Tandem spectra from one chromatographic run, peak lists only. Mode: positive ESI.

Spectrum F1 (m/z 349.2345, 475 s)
1. 349.234: 65
2. 347.218: 24
3. 308.258: 6
4. 305.263: 6
5. 304.261: 30
6. 262.150: 12
7. 261.146: 72
8. 252.133: 28
9. 249.145: 4
10. 235.130: 21
11. 233.150: 4
12. 221.146: 12
13. 220.143: 100
14. 219.134: 5
15. 181.083: 6
16. 167.067: 7
17. 165.089: 4
18. 135.078: 51

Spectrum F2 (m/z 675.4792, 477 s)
1. 351.241: 3
2. 350.267: 7
3. 350.238: 19
4. 349.234: 100
5. 348.222: 3
6. 347.218: 9
7. 332.228: 5
8. 331.223: 14
9. 262.148: 2
10. 261.145: 19
11. 222.117: 3
12. 221.114: 17
13. 220.143: 6
14. 209.115: 5
15. 158.964: 2
16. 135.077: 3

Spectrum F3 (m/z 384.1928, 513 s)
1. 384.193: 100
2. 381.239: 2
3. 325.211: 6
4. 290.896: 2
5. 276.906: 2
6. 273.069: 4
7. 273.026: 3
8. 272.067: 32
9. 268.953: 3
10. 209.004: 3
11. 184.887: 4
12. 172.887: 2
13. 158.963: 3
14. 133.065: 2
15. 129.986: 2
16. 120.987: 30
17. 115.037: 5
18. 107.966: 9

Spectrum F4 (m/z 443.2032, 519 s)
1. 443.203: 100
2. 441.319: 2
3. 441.299: 3
4. 441.202: 2
5. 440.285: 3
6. 439.280: 6
7. 385.195: 4
8. 384.191: 8
9. 379.226: 3
10. 338.209: 2
11. 337.206: 4
12. 325.212: 4
13. 320.198: 4
14. 319.194: 11
15. 162.907: 6
16. 158.963: 7
17. 142.938: 6
18. 140.068: 4

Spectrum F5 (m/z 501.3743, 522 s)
1. 501.375: 100
2. 499.374: 4
3. 498.361: 3
4. 497.359: 3
5. 480.401: 2
6. 411.239: 3
7. 379.227: 2
8. 337.168: 2
9. 334.157: 3
10. 325.210: 2
11. 320.863: 1
12. 319.195: 3
13. 226.951: 2
14. 217.081: 3
15. 184.888: 4
16. 158.964: 9
17. 133.085: 2
18. 120.987: 2

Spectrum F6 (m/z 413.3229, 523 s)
1. 413.323: 100
2. 411.241: 1
3. 338.208: 1
4. 337.205: 1
5. 319.194: 2
6. 302.143: 1
7. 301.141: 3
8. 274.032: 2
9. 273.028: 10
10. 217.078: 1
11. 158.962: 1
12. 120.987: 1

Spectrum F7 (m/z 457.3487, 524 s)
1. 457.349: 100
2. 455.276: 2
3. 455.187: 3
4. 455.166: 1
5. 436.370: 1
6. 414.269: 2
7. 414.190: 6
8. 413.265: 7
9. 413.184: 19
10. 395.265: 2
11. 334.168: 2
12. 325.212: 2
13. 273.028: 5
14. 217.080: 2
15. 184.889: 5
16. 158.964: 3
17. 120.987: 8
18. 95.085: 1

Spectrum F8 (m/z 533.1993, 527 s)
1. 533.199: 100
2. 531.256: 28
3. 469.236: 3
4. 376.198: 7
5. 375.196: 20
6. 348.858: 2
7. 311.232: 2
8. 257.113: 3
9. 256.959: 3
10. 195.211: 2
11. 184.888: 4
12. 180.993: 3
13. 158.964: 5
14. 142.938: 4
15. 129.988: 2
16. 120.987: 8
17. 117.030: 7
18. 116.023: 3

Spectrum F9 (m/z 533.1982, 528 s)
1. 533.199: 100
2. 531.385: 3
3. 531.301: 2
4. 531.256: 22
5. 529.364: 4
6. 470.242: 2
7. 469.236: 5
8. 377.199: 2
9. 376.198: 6
10. 375.196: 19
11. 350.874: 2
12. 257.111: 3
13. 184.889: 5
14. 158.964: 5
15. 142.939: 2
16. 140.068: 2
17. 120.987: 15
18. 117.030: 6

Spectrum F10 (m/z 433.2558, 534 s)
1. 433.255: 100
2. 431.262: 4
3. 430.278: 4
4. 429.318: 4
5. 429.272: 6
6. 402.233: 6
7. 401.229: 23
8. 345.200: 5
9. 342.890: 3
10. 311.292: 5
11. 274.906: 3
12. 246.971: 4
13. 226.951: 3
14. 184.888: 8
15. 162.906: 12
16. 158.964: 81
17. 120.986: 6
18. 115.036: 6

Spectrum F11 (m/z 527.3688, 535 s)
1. 527.369: 100
2. 525.286: 2
3. 524.796: 1
4. 524.351: 1
5. 524.300: 3
6. 496.348: 2
7. 495.343: 5
8. 477.332: 1
9. 439.317: 2
10. 295.129: 2
11. 257.114: 1
12. 256.961: 2
13. 184.888: 2
14. 158.964: 3
15. 129.987: 2
16. 120.987: 13
17. 118.971: 1
18. 107.966: 1

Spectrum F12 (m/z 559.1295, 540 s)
1. 559.129: 100
2. 557.335: 2
3. 487.230: 1
4. 373.099: 4
5. 372.100: 5
6. 371.101: 3
7. 357.068: 3
8. 356.070: 5
9. 355.069: 4
10. 302.215: 4
11. 301.211: 19
12. 286.972: 2
13. 281.050: 2
14. 225.042: 2
15. 223.062: 1
16. 184.888: 2
17. 158.963: 2
18. 120.987: 2

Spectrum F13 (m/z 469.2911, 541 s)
1. 469.292: 4
2. 467.334: 6
3. 465.317: 4
4. 407.210: 9
5. 405.214: 9
6. 332.231: 4
7. 331.223: 5
8. 289.213: 8
9. 261.146: 16
10. 252.133: 4
11. 235.130: 4
12. 222.118: 14
13. 221.146: 4
14. 221.114: 100
15. 220.143: 26
16. 195.099: 4
17. 175.109: 19
18. 135.077: 9

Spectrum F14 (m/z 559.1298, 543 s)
1. 559.130: 100
2. 557.399: 2
3. 557.333: 4
4. 373.098: 2
5. 371.102: 2
6. 357.066: 2
7. 355.069: 2
8. 302.215: 8
9. 301.211: 34
10. 300.060: 2
11. 294.941: 2
12. 286.973: 3
13. 223.063: 2
14. 216.921: 2
15. 184.889: 3
16. 158.965: 5
17. 123.041: 2
18. 120.986: 7

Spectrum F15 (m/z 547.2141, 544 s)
1. 547.214: 100
2. 545.361: 2
3. 543.383: 1
4. 543.310: 1
5. 510.324: 2
6. 509.323: 9
7. 483.254: 3
8. 391.212: 1
9. 390.214: 5
10. 389.211: 25
11. 184.889: 1
12. 180.992: 2
13. 158.963: 2
14. 131.118: 1
15. 129.987: 1
16. 120.987: 4
17. 117.030: 5
18. 116.023: 2

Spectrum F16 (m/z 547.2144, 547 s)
1. 547.215: 100
2. 545.397: 3
3. 545.366: 2
4. 544.388: 4
5. 543.384: 5
6. 543.322: 1
7. 510.326: 2
8. 509.323: 7
9. 484.255: 1
10. 483.252: 3
11. 390.214: 8
12. 389.211: 29
13. 184.888: 2
14. 158.964: 4
15. 136.962: 1
16. 120.987: 8
17. 117.030: 4
18. 116.022: 2

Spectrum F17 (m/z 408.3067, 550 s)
1. 406.327: 100
2. 375.196: 9
3. 361.328: 13
4. 360.323: 50
5. 266.172: 18
6. 251.180: 13
7. 250.177: 76
8. 236.161: 37
9. 222.912: 11
10. 220.166: 11
11. 206.151: 17
12. 192.136: 9
13. 184.887: 9
14. 178.120: 12
15. 164.105: 13
16. 150.089: 15
17. 122.057: 8
18. 120.988: 17

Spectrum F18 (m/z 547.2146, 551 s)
1. 547.214: 100
2. 545.342: 2
3. 543.385: 2
4. 543.330: 2
5. 543.304: 2
6. 542.829: 1
7. 510.326: 2
8. 509.322: 8
9. 484.256: 2
10. 483.252: 3
11. 390.214: 6
12. 389.211: 18
13. 217.081: 2
14. 158.964: 2
15. 123.040: 2
16. 117.031: 3
17. 116.023: 1
18. 97.101: 2

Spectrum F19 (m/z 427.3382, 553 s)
1. 427.338: 100
2. 425.291: 1
3. 425.211: 2
4. 389.209: 2
5. 387.268: 1
6. 369.239: 1
7. 339.182: 2
8. 338.341: 2
9. 327.224: 1
10. 289.119: 2
11. 273.027: 1
12. 226.951: 1
13. 217.082: 1
14. 199.026: 1
15. 184.887: 2
16. 158.963: 9
17. 120.987: 6
18. 116.983: 1

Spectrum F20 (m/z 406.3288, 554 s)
1. 406.328: 100
2. 362.329: 2
3. 361.326: 13
4. 360.323: 61
5. 250.177: 3

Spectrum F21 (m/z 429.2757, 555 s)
1. 429.276: 79
2. 427.339: 100
3. 427.302: 7
4. 427.244: 3
5. 389.208: 7
6. 357.190: 3
7. 339.182: 7
8. 338.342: 8
9. 311.295: 4
10. 294.940: 5
11. 289.119: 4
12. 226.951: 5
13. 217.080: 3
14. 189.005: 5
15. 158.963: 62
16. 131.000: 4
17. 120.988: 8
18. 115.037: 4

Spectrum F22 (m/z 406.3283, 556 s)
1. 406.328: 100
2. 362.330: 2
3. 361.326: 13
4. 360.323: 58
5. 129.987: 1

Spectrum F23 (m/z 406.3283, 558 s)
1. 406.328: 100
2. 362.329: 1
3. 361.326: 12
4. 360.323: 56
5. 339.158: 1
6. 222.912: 2
7. 158.964: 2
8. 129.987: 2
9. 120.987: 1

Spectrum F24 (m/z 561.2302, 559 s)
1. 561.230: 100
2. 559.418: 16
3. 559.382: 5
4. 559.130: 6
5. 557.839: 3
6. 557.335: 7
7. 404.230: 5
8. 403.227: 39
9. 378.821: 4
10. 286.973: 15
11. 284.911: 4
12. 256.960: 6
13. 242.846: 5
14. 184.888: 9
15. 158.963: 9
16. 121.989: 4
17. 120.987: 40
18. 117.031: 9

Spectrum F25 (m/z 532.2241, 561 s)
1. 532.225: 48
2. 530.374: 6
3. 529.408: 6
4. 529.370: 12
5. 405.316: 5
6. 404.314: 11
7. 376.318: 9
8. 361.326: 7
9. 360.322: 26
10. 359.311: 23
11. 358.307: 100
12. 336.327: 5
13. 256.961: 10
14. 221.115: 5
15. 184.889: 7
16. 158.963: 4
17. 129.987: 3
18. 120.987: 43

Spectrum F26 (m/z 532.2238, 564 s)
1. 532.224: 51
2. 530.406: 8
3. 530.370: 12
4. 529.405: 10
5. 529.370: 22
6. 528.816: 6
7. 405.315: 8
8. 404.312: 12
9. 376.317: 6
10. 360.323: 22
11. 359.310: 26
12. 358.308: 100
13. 336.324: 6
14. 256.962: 9
15. 184.888: 16
16. 158.963: 11
17. 129.987: 5
18. 120.987: 75

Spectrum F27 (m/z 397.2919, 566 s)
1. 397.291: 100
2. 395.259: 24
3. 395.218: 2
4. 394.256: 5
5. 284.949: 2
6. 282.887: 1
7. 262.967: 2
8. 219.174: 3
9. 214.878: 1
10. 212.885: 2
11. 209.006: 2
12. 184.888: 2
13. 158.964: 5
14. 136.960: 1
15. 131.001: 1
16. 129.987: 3
17. 120.987: 9
18. 115.036: 2

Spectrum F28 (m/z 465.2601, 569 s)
1. 465.262: 5
2. 463.281: 37
3. 461.300: 2
4. 432.299: 2
5. 317.235: 2
6. 316.232: 16
7. 315.229: 100
8. 282.887: 4
9. 184.888: 4
10. 173.020: 8
11. 158.963: 5
12. 120.987: 9

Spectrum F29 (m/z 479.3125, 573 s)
1. 479.312: 100
2. 477.335: 5
3. 477.296: 12
4. 476.283: 2
5. 475.340: 2
6. 475.279: 3
7. 421.245: 2
8. 316.824: 2
9. 286.975: 2
10. 226.951: 2
11. 216.924: 2
12. 184.888: 6
13. 162.907: 2
14. 158.964: 8
15. 140.066: 3
16. 136.961: 3
17. 120.987: 17
18. 107.966: 4

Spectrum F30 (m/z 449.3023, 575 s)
1. 449.303: 100
2. 447.286: 62
3. 446.330: 8
4. 446.274: 13
5. 445.328: 14
6. 411.248: 6
7. 394.242: 13
8. 393.239: 55
9. 392.231: 64
10. 377.207: 7
11. 337.176: 21
12. 226.951: 9
13. 187.038: 7
14. 184.889: 13
15. 174.937: 9
16. 158.964: 11
17. 120.987: 58
18. 107.967: 10

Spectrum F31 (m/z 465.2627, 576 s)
1. 463.313: 3
2. 463.281: 14
3. 462.282: 2
4. 461.300: 2
5. 432.300: 4
6. 421.246: 2
7. 409.214: 3
8. 408.204: 5
9. 317.234: 2
10. 316.233: 19
11. 315.229: 100
12. 282.887: 3
13. 184.888: 8
14. 173.021: 10
15. 158.964: 11
16. 121.990: 4
17. 120.987: 18
18. 107.966: 3

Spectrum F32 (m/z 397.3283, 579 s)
1. 397.328: 100
2. 395.308: 1
3. 395.257: 4
4. 395.238: 2
5. 394.255: 5
6. 348.251: 1
7. 284.948: 2
8. 282.886: 2
9. 274.903: 1
10. 219.176: 1
11. 212.882: 2
12. 185.888: 1
13. 184.889: 2
14. 158.963: 4
15. 136.961: 1
16. 121.990: 2
17. 120.987: 13
18. 107.967: 1

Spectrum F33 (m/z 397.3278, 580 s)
1. 397.328: 100
2. 395.307: 1
3. 395.260: 7
4. 395.241: 3
5. 394.256: 6
6. 348.251: 2
7. 276.900: 1
8. 274.905: 2
9. 219.174: 1
10. 195.123: 1
11. 184.889: 3
12. 158.964: 7
13. 136.960: 2
14. 123.941: 1
15. 121.990: 3
16. 120.987: 18
17. 115.036: 3
18. 107.966: 2

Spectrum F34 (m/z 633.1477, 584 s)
1. 633.148: 100
2. 631.472: 1
3. 631.439: 2
4. 630.885: 1
5. 630.381: 2
6. 373.099: 1
7. 372.100: 1
8. 371.100: 1
9. 362.926: 1
10. 356.068: 1
11. 355.071: 1
12. 295.971: 1
13. 294.938: 1
14. 256.961: 1
15. 226.952: 2
16. 184.889: 4
17. 158.963: 2
18. 120.987: 7

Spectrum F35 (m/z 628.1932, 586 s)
1. 624.033: 17
2. 445.119: 16
3. 429.087: 15
4. 373.100: 13
5. 372.101: 31
6. 371.101: 100
7. 356.069: 18
8. 355.069: 53
9. 299.062: 24
10. 297.081: 17
11. 286.971: 18
12. 285.011: 20
13. 281.051: 14
14. 266.999: 13
15. 225.042: 23
16. 223.063: 45
17. 149.045: 11
18. 120.987: 45

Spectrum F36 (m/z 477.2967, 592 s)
1. 477.296: 100
2. 475.312: 3
3. 473.343: 6
4. 445.267: 2
5. 433.247: 2
6. 413.269: 3
7. 359.875: 2
8. 341.243: 2
9. 323.156: 2
10. 286.973: 2
11. 272.934: 2
12. 256.962: 2
13. 216.922: 2
14. 184.888: 4
15. 158.963: 9
16. 142.968: 2
17. 136.960: 6
18. 120.987: 21

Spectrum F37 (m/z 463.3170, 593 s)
1. 463.317: 100
2. 461.301: 4
3. 461.264: 1
4. 363.249: 1
5. 350.871: 1
6. 317.245: 6
7. 282.886: 2
8. 256.961: 7
9. 226.952: 1
10. 188.973: 1
11. 184.889: 2
12. 173.022: 1
13. 158.964: 5
14. 135.002: 1
15. 129.987: 2
16. 121.990: 1
17. 120.987: 27
18. 107.967: 1

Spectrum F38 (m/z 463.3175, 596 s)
1. 463.317: 100
2. 461.302: 7
3. 461.265: 1
4. 324.949: 2
5. 317.245: 9
6. 282.885: 2
7. 256.962: 13
8. 226.952: 2
9. 190.901: 2
10. 188.974: 2
11. 184.889: 4
12. 173.021: 2
13. 158.964: 7
14. 129.987: 4
15. 120.987: 64

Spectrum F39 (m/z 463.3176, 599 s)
1. 463.318: 43
2. 461.302: 5
3. 444.391: 2
4. 443.387: 2
5. 363.250: 3
6. 317.246: 6
7. 282.888: 5
8. 256.962: 22
9. 226.950: 3
10. 195.122: 2
11. 190.900: 3
12. 188.975: 3
13. 184.889: 7
14. 158.963: 13
15. 132.987: 2
16. 129.987: 9
17. 120.987: 100
18. 107.967: 2

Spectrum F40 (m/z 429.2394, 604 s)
1. 429.238: 31
2. 427.337: 4
3. 427.302: 8
4. 427.279: 5
5. 427.247: 6
6. 427.210: 4
7. 425.323: 4
8. 311.296: 4
9. 309.279: 3
10. 294.938: 13
11. 226.951: 46
12. 184.889: 4
13. 167.070: 10
14. 159.968: 3
15. 158.964: 100
16. 129.986: 3
17. 120.987: 25
18. 107.966: 3

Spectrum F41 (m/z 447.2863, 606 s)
1. 447.286: 78
2. 445.270: 8
3. 444.336: 3
4. 443.333: 4
5. 256.962: 2
6. 226.951: 3
7. 189.042: 2
8. 188.040: 10
9. 187.036: 100
10. 175.036: 3
11. 174.939: 3
12. 158.963: 5
13. 120.987: 17
14. 107.967: 4
15. 106.950: 3

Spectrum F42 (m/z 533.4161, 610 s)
1. 533.416: 100
2. 531.384: 2
3. 531.305: 3
4. 529.405: 1
5. 529.368: 2
6. 502.392: 2
7. 501.389: 10
8. 445.362: 2
9. 350.873: 2
10. 286.972: 2
11. 257.966: 1
12. 256.961: 11
13. 226.951: 4
14. 184.888: 3
15. 158.964: 3
16. 129.988: 2
17. 121.991: 2
18. 120.987: 23

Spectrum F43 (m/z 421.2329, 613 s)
1. 421.234: 54
2. 419.290: 3
3. 286.973: 19
4. 282.886: 3
5. 258.191: 4
6. 257.188: 38
7. 256.962: 3
8. 226.951: 8
9. 218.984: 9
10. 216.922: 11
11. 188.975: 3
12. 188.040: 4
13. 187.036: 72
14. 184.889: 5
15. 165.090: 4
16. 158.964: 12
17. 129.987: 3
18. 120.987: 100

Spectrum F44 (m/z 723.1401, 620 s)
1. 723.140: 100
2. 588.928: 2
3. 520.944: 3
4. 452.957: 3
5. 450.895: 3
6. 378.868: 2
7. 316.983: 6
8. 286.973: 8
9. 282.885: 3
10. 256.961: 7
11. 226.951: 3
12. 218.984: 2
13. 216.923: 2
14. 184.889: 7
15. 158.963: 4
16. 135.002: 2
17. 129.987: 3
18. 120.987: 55

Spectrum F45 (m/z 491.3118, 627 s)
1. 491.311: 100
2. 488.363: 2
3. 487.358: 5
4. 459.322: 2
5. 432.294: 4
6. 431.291: 12
7. 378.322: 3
8. 377.320: 8
9. 335.179: 2
10. 286.973: 22
11. 256.962: 5
12. 226.951: 4
13. 218.985: 2
14. 216.923: 5
15. 184.889: 3
16. 158.963: 5
17. 133.101: 2
18. 120.987: 58

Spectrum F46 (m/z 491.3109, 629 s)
1. 491.312: 93
2. 488.362: 3
3. 487.359: 8
4. 432.294: 3
5. 431.290: 12
6. 378.321: 3
7. 377.319: 6
8. 287.976: 3
9. 286.973: 37
10. 256.961: 12
11. 226.951: 11
12. 218.984: 9
13. 218.920: 3
14. 216.922: 10
15. 184.888: 4
16. 158.963: 9
17. 129.987: 3
18. 120.987: 100

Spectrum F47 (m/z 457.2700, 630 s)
1. 457.272: 9
2. 455.312: 23
3. 455.273: 6
4. 455.188: 5
5. 453.353: 5
6. 453.297: 3
7. 453.259: 4
8. 414.268: 5
9. 413.265: 18
10. 339.228: 6
11. 324.951: 5
12. 286.973: 4
13. 256.962: 36
14. 226.952: 5
15. 184.888: 6
16. 175.016: 3
17. 129.987: 5
18. 120.987: 100

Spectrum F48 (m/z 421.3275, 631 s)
1. 421.328: 100
2. 419.317: 3
3. 286.972: 17
4. 282.885: 2
5. 256.962: 4
6. 226.951: 8
7. 218.984: 9
8. 218.918: 4
9. 216.922: 9
10. 188.974: 2
11. 184.888: 2
12. 165.090: 5
13. 158.963: 14
14. 149.023: 20
15. 148.981: 2
16. 129.986: 2
17. 121.990: 3
18. 120.987: 89

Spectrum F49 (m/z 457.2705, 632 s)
1. 457.271: 11
2. 455.368: 3
3. 455.312: 79
4. 455.278: 3
5. 455.188: 5
6. 454.357: 4
7. 454.303: 3
8. 453.355: 7
9. 414.267: 4
10. 413.265: 14
11. 339.230: 5
12. 324.951: 3
13. 256.962: 36
14. 226.949: 3
15. 184.888: 9
16. 158.964: 3
17. 129.987: 8
18. 120.987: 100

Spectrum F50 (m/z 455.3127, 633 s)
1. 455.312: 100
2. 453.354: 4
3. 453.296: 4
4. 453.259: 2
5. 452.246: 2
6. 451.244: 3
7. 414.268: 2
8. 413.265: 13
9. 339.229: 3
10. 316.983: 9
11. 286.972: 8
12. 256.961: 6
13. 252.877: 4
14. 248.928: 2
15. 218.986: 7
16. 184.889: 4
17. 121.991: 2
18. 120.987: 53

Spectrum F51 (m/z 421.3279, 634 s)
1. 421.328: 75
2. 419.333: 2
3. 419.313: 3
4. 419.258: 3
5. 286.972: 21
6. 256.961: 3
7. 226.951: 7
8. 218.985: 7
9. 218.920: 4
10. 216.922: 11
11. 188.975: 2
12. 184.889: 2
13. 158.963: 7
14. 149.023: 13
15. 129.987: 3
16. 121.991: 3
17. 120.987: 100

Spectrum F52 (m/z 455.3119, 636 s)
1. 455.312: 100
2. 453.350: 3
3. 453.296: 3
4. 452.285: 1
5. 414.269: 2
6. 413.265: 9
7. 379.260: 1
8. 339.229: 2
9. 316.983: 6
10. 286.973: 4
11. 256.961: 2
12. 252.875: 1
13. 218.984: 3
14. 216.922: 1
15. 184.890: 4
16. 158.963: 1
17. 121.990: 1
18. 120.987: 35

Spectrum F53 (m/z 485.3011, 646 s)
1. 485.301: 32
2. 483.398: 17
3. 483.363: 11
4. 483.344: 11
5. 483.309: 11
6. 482.389: 7
7. 481.383: 15
8. 413.267: 7
9. 316.982: 9
10. 294.937: 8
11. 286.973: 16
12. 256.962: 8
13. 226.951: 16
14. 216.922: 35
15. 184.888: 8
16. 158.965: 12
17. 129.988: 10
18. 120.987: 100

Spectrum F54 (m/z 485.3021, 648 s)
1. 485.303: 27
2. 483.395: 12
3. 483.369: 8
4. 483.339: 8
5. 483.303: 8
6. 482.388: 30
7. 481.386: 63
8. 350.263: 7
9. 316.983: 10
10. 286.971: 18
11. 282.885: 6
12. 281.940: 7
13. 226.951: 24
14. 216.923: 36
15. 158.964: 23
16. 145.960: 15
17. 129.986: 9
18. 120.987: 100

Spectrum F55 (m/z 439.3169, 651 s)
1. 439.316: 100
2. 437.356: 12
3. 437.301: 10
4. 422.307: 11
5. 421.307: 17
6. 373.231: 11
7. 339.228: 9
8. 313.211: 12
9. 300.988: 13
10. 236.985: 25
11. 218.986: 9
12. 158.963: 14
13. 136.961: 26
14. 135.003: 23
15. 129.987: 40
16. 128.955: 11
17. 120.987: 96
18. 107.965: 11

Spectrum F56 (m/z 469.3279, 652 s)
1. 469.328: 100
2. 467.370: 4
3. 466.370: 1
4. 465.369: 1
5. 333.948: 1
6. 329.171: 2
7. 294.938: 1
8. 265.962: 7
9. 226.951: 2
10. 197.975: 4
11. 158.964: 3
12. 136.961: 1
13. 135.003: 1
14. 132.988: 1
15. 130.990: 1
16. 129.987: 12
17. 128.954: 1
18. 120.987: 4

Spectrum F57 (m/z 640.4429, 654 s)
1. 640.442: 100
2. 300.988: 3
3. 298.973: 5
4. 295.972: 10
5. 286.972: 3
6. 265.962: 5
7. 256.962: 6
8. 231.196: 4
9. 226.952: 4
10. 173.154: 6
11. 162.997: 4
12. 158.965: 4
13. 135.003: 5
14. 129.987: 7
15. 128.953: 4
16. 120.987: 38
17. 118.972: 3
18. 115.112: 6

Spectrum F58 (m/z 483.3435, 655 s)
1. 483.343: 100
2. 481.385: 4
3. 479.343: 2
4. 479.273: 3
5. 443.326: 2
6. 350.264: 2
7. 316.983: 7
8. 287.974: 2
9. 286.973: 6
10. 256.963: 3
11. 246.934: 2
12. 218.985: 5
13. 158.964: 2
14. 145.962: 2
15. 135.003: 2
16. 129.987: 5
17. 121.990: 2
18. 120.987: 36

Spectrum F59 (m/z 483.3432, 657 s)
1. 483.343: 100
2. 481.383: 3
3. 481.343: 2
4. 481.285: 2
5. 480.279: 2
6. 479.273: 4
7. 316.982: 7
8. 296.137: 3
9. 295.130: 4
10. 286.973: 7
11. 282.976: 1
12. 276.944: 2
13. 218.986: 3
14. 158.963: 3
15. 145.961: 2
16. 133.085: 2
17. 129.987: 3
18. 120.987: 33

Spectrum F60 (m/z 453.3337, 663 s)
1. 453.333: 90
2. 449.356: 4
3. 449.197: 3
4. 414.270: 3
5. 413.266: 4
6. 316.983: 7
7. 286.973: 10
8. 256.962: 16
9. 248.932: 2
10. 246.933: 6
11. 226.951: 3
12. 218.985: 4
13. 216.923: 4
14. 188.040: 9
15. 187.036: 87
16. 158.964: 2
17. 121.990: 3
18. 120.987: 100

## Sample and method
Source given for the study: culture-fungus
Instrument: maXis
Medium: rice
Method: maXis QTOF LC-MS
Material: fungal culture extract on rice medium
Project: Deep Sea Marine Fungus VLC Fractions
Repository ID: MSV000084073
